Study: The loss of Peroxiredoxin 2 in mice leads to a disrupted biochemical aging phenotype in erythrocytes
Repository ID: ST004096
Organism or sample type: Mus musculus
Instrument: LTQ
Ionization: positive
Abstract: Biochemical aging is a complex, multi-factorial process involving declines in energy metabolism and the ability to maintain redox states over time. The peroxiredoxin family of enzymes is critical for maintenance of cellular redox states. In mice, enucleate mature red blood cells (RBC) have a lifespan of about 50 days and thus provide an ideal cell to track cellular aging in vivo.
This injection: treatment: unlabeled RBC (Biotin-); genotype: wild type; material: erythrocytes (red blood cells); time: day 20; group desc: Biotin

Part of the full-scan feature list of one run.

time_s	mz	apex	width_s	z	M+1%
344	779.4	1.7e4	2	-	-
344	462.3	1.4e4	4	-	-
344	519.4	1.3e4	4	-	-
344	652.4	1.2e4	3	-	-
344	621.6	1.2e4	2	-	-
344	989.9	1.1e4	3	-	-
344	384.3	5.7e4	4	-	-
344	501.5	3.1e4	4	-	-
344	540.3	2.7e4	2	-	-
344	723.0	2.7e4	3	-	-
344	495.8	2.7e4	4	-	-
344	844.7	2.1e4	3	-	-
344	881.2	1.5e4	3	-	-
344	432.3	1.5e4	11	-	-
344	247.2	1.2e4	24	-	-
344	892.2	1.2e4	4	-	-
344	517.5	1.2e4	4	-	-
344	573.4	1.1e4	4	-	-
344	233.4	1.1e4	4	-	-
344	875.0	9.7e3	4	-	-
345	368.2	5.3e4	3	-	-
345	398.3	3.4e4	3	-	-
345	367.3	2.9e4	8	-	-
345	530.6	1.8e4	3	-	-
345	416.2	1.6e4	5	-	-
345	849.3	1.4e4	7	-	-
345	819.5	1.4e4	3	-	-
345	747.6	1.2e4	5	-	-
345	448.3	1.2e4	5	-	-
345	631.6	1.0e4	3	-	-
345	413.2	4.4e4	2	-	-
345	496.2	3.1e4	4	-	-
345	452.3	2.6e4	2	-	-
345	820.3	2.2e4	4	-	-
345	502.5	2.2e4	4	-	-
345	306.4	1.8e4	4	-	-
345	253.2	1.6e4	3	-	-
345	914.6	1.5e4	2	-	-
345	556.3	1.1e4	6	-	-
345	916.6	8.2e3	2	-	-
346	385.4	4.1e4	3	-	-
346	232.1	2.5e4	2	-	-
346	343.3	2.4e4	3	-	-
346	114.2	2.2e4	10	-	-
346	876.3	2.0e4	2	-	-
346	403.4	1.9e4	2	-	-
346	637.6	1.6e4	3	-	-
346	239.3	1.4e4	4	-	-
346	566.4	1.2e4	3	-	-
346	163.1	1.2e4	8	-	-
346	466.2	1.2e4	2	-	-
346	249.3	1.0e4	9	-	-
346	320.2	3.6e4	2	-	-
346	824.9	2.9e4	3	1	72
346	243.2	1.7e4	5	-	-
346	798.9	1.3e4	4	-	-
346	608.5	1.3e4	5	-	-
346	262.1	1.2e4	9	-	-
346	290.1	1.2e4	9	-	-
346	875.4	1.1e4	4	-	-
346	277.2	1.0e4	2	-	-
346	360.3	6.6e4	9	-	-
346	344.1	5.5e4	4	-	-
346	364.2	3.3e4	2	-	-
346	445.3	2.5e4	9	-	-
346	211.1	1.4e4	8	-	-
346	586.3	1.4e4	4	-	-
346	287.2	1.1e4	6	-	-
346	534.4	1.0e4	3	-	-
346	451.0	9.7e3	2	-	-
346	494.3	7.1e3	3	-	-
347	439.4	5.6e4	2	-	-
347	841.3	3.6e4	5	1	81
347	223.1	1.9e4	10	-	-
347	275.3	9.1e3	4	-	-
347	165.0	3.3e4	15	-	-
348	386.2	3.6e4	5	-	-
348	188.1	1.5e4	7	-	-
348	215.2	1.3e4	10	-	-
348	220.2	1.3e4	6	-	-
348	263.5	1.1e4	2	-	-
348	869.2	6.7e4	4	1	38
348	526.1	5.7e4	3	1	52
348	407.6	3.9e4	2	-	-
348	467.3	3.7e4	3	1	47
348	293.3	1.2e4	4	-	-
348	113.2	1.0e4	3	-	-
348	762.5	5.6e4	5	1	45
348	525.6	3.7e4	3	-	-
348	345.1	2.5e4	5	-	-
348	179.2	1.7e4	9	-	-
348	717.5	1.6e4	6	-	-
348	827.4	1.5e4	3	-	-
348	503.1	1.5e4	3	-	-
348	264.2	1.2e4	8	-	-
348	904.2	9.2e3	2	-	-
349	161.0	6.7e4	16	-	-
349	477.9	4.0e4	7	-	-
349	774.5	2.8e4	4	-	-
349	871.2	2.8e4	3	1	77
349	268.2	2.3e4	7	-	-
349	338.2	2.3e4	7	-	-
349	672.2	2.1e4	5	-	-
349	501.9	2.1e4	4	-	-
349	100.3	2.0e4	8	-	-
349	175.1	2.0e4	9	-	-
349	472.3	1.9e4	1	-	-
349	463.7	1.7e4	5	-	-
349	315.3	1.6e4	5	-	-
349	258.2	1.5e4	9	-	-
349	729.6	1.3e4	2	-	-
349	443.4	1.2e4	4	-	-
349	480.3	1.2e4	5	-	-
349	537.3	1.2e4	9	-	-
349	350.3	1.1e4	4	-	-
349	127.2	1.0e4	6	-	-
349	523.5	7.7e3	4	-	-
349	868.3	5.4e4	4	-	-
349	853.6	4.2e4	3	1	84
349	538.2	3.3e4	4	1	43
349	195.0	3.3e4	7	-	-
349	224.1	2.3e4	9	-	-
349	532.1	2.2e4	3	-	-
349	874.4	2.2e4	4	-	-
349	730.5	2.1e4	2	-	-
349	271.3	1.8e4	8	-	-
349	398.2	1.8e4	6	-	-
349	533.3	1.7e4	4	-	-
349	429.3	1.7e4	4	-	-
349	191.2	1.4e4	7	-	-
349	304.1	1.4e4	4	-	-
349	272.3	1.3e4	7	-	-
349	222.2	1.3e4	7	-	-
349	334.2	1.1e4	9	-	-
349	276.1	1.1e4	5	-	-
349	520.3	1.1e4	3	-	-
349	190.1	1.0e4	10	-	-
349	890.3	9.7e3	2	-	-
349	861.1	9.5e3	2	-	-
349	686.7	9.3e3	2	-	-
349	143.1	8.9e3	6	-	-
350	180.2	5.1e4	6	-	-
350	838.5	4.5e4	2	-	-
350	435.4	3.9e4	5	-	-
350	152.1	3.7e4	11	-	-
350	234.1	3.6e4	9	-	-
350	202.1	3.3e4	10	-	-
350	453.3	3.0e4	5	-	-
350	836.4	2.9e4	2	-	-
350	734.4	2.8e4	4	-	-
350	217.2	2.4e4	9	-	-
350	240.2	2.4e4	4	-	-
350	246.1	2.4e4	5	-	-
350	213.1	2.0e4	6	-	-
350	507.6	1.7e4	3	-	-
350	852.7	1.6e4	2	-	-
350	736.5	1.5e4	2	-	-
350	250.2	1.3e4	4	-	-
350	578.5	1.1e4	4	-	-
350	681.5	1.0e4	4	-	-
350	892.6	1.0e4	7	-	-
350	261.2	9.7e3	7	-	-
350	192.2	8.8e3	3	-	-
350	462.5	8.7e3	3	-	-
350	719.2	8.7e3	5	-	-
350	291.2	8.0e3	3	-	-
350	897.5	4.6e4	2	-	-
350	426.2	4.5e4	10	-	-
350	773.5	3.9e4	6	-	-
350	196.0	2.5e4	13	-	-
350	689.6	2.5e4	3	-	-
350	845.8	2.3e4	5	-	-
350	212.1	2.0e4	5	-	-
350	337.2	1.8e4	5	-	-
350	852.1	1.8e4	4	-	-
350	178.2	1.7e4	5	-	-
350	900.5	1.6e4	4	-	-
350	867.3	1.6e4	2	-	-
350	244.1	1.4e4	9	-	-
350	230.2	1.4e4	6	-	-
350	458.4	1.4e4	3	-	-
350	227.1	1.3e4	5	-	-
350	155.1	1.3e4	6	-	-
350	282.5	1.3e4	3	-	-
350	703.3	1.3e4	2	-	-
350	288.1	1.2e4	13	-	-
350	296.2	1.1e4	4	-	-
350	274.2	1.0e4	11	-	-
350	221.2	9.6e3	9	-	-
350	137.1	8.7e3	6	-	-
350	469.4	8.5e3	5	-	-
350	634.6	8.5e3	3	-	-
350	506.3	8.4e3	5	-	-
350	556.1	7.3e3	5	-	-
351	375.3	5.4e4	2	-	-
351	149.0	4.3e4	8	-	-
351	604.5	3.8e4	3	-	-
351	410.1	3.7e4	3	-	-
351	667.6	2.9e4	2	-	-
351	209.1	2.7e4	2	-	-
